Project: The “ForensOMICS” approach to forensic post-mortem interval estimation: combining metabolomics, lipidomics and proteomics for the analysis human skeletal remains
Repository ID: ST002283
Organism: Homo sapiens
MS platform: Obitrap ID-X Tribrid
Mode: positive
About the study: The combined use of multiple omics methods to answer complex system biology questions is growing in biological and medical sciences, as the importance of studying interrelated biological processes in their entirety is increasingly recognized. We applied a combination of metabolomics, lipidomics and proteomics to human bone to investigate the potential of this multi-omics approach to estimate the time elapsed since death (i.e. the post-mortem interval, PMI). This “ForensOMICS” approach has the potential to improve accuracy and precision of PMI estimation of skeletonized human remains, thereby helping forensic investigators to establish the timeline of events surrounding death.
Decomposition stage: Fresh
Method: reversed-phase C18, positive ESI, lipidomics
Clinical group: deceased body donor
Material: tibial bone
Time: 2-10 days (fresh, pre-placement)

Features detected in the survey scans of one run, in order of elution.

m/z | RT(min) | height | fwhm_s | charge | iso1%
733.5548 | 5.77 | 5.8e5 | 20 | - | -
851.7150 | 5.81 | 5.5e5 | 6 | - | -
602.4446 | 5.82 | 7.4e5 | 20 | - | -
921.6903 | 5.82 | 5.3e5 | 20 | - | -
483.3779 | 5.84 | 5.8e5 | 21 | - | -
860.6652 | 5.85 | 2.3e6 | 15 | 1 | 42
761.5940 | 5.85 | 1.0e6 | 15 | 1 | 56
832.6347 | 5.85 | 9.8e5 | 22 | 1 | 58
787.6107 | 5.88 | 1.1e6 | 17 | - | -
548.3953 | 5.88 | 9.0e5 | 7 | - | -
629.4749 | 5.88 | 7.9e5 | 10 | 1 | 55
892.6890 | 5.88 | 5.1e5 | 18 | - | -
701.5616 | 5.88 | 1.0e6 | 8 | 1 | 28
777.5872 | 5.91 | 8.0e5 | 13 | - | -
607.4952 | 5.92 | 2.8e6 | 9 | 1 | 40
589.4846 | 5.92 | 7.5e5 | 9 | - | -
856.6872 | 5.94 | 1.2e6 | 18 | 1 | 55
828.6572 | 5.95 | 1.5e6 | 18 | 1 | 48
563.0704 | 5.95 | 8.2e5 | 5 | - | -
670.5277 | 5.95 | 5.3e5 | 5 | - | -
656.5843 | 5.96 | 3.1e6 | 8 | 1 | 43
854.6727 | 5.96 | 1.7e6 | 37 | - | -
575.5051 | 5.96 | 1.6e6 | 5 | 1 | 34
650.5377 | 5.98 | 1.0e6 | 9 | 1 | 52
1012.7676 | 5.98 | 8.8e5 | 22 | - | -
795.6192 | 5.99 | 1.5e6 | 30 | - | -
655.4931 | 6.02 | 9.4e5 | 7 | - | -
715.5789 | 6.02 | 5.1e5 | 8 | - | -
683.6035 | 6.03 | 1.9e6 | 10 | - | -
658.5637 | 6.03 | 6.3e5 | 7 | - | -
602.5243 | 6.04 | 5.7e5 | 7 | - | -
810.6467 | 6.08 | 2.6e6 | 67 | - | -
844.0873 | 6.08 | 7.1e5 | 14 | - | -
1013.7723 | 6.08 | 6.1e5 | 35 | - | -
880.6886 | 6.08 | 2.3e6 | 27 | 1 | 61
808.6313 | 6.08 | 1.4e6 | 48 | - | -
1024.8026 | 6.08 | 9.4e5 | 21 | - | -
782.6516 | 6.08 | 8.8e5 | 24 | 1 | 57
788.6133 | 6.08 | 8.0e5 | 12 | - | -
1021.7767 | 6.08 | 7.9e5 | 35 | - | -
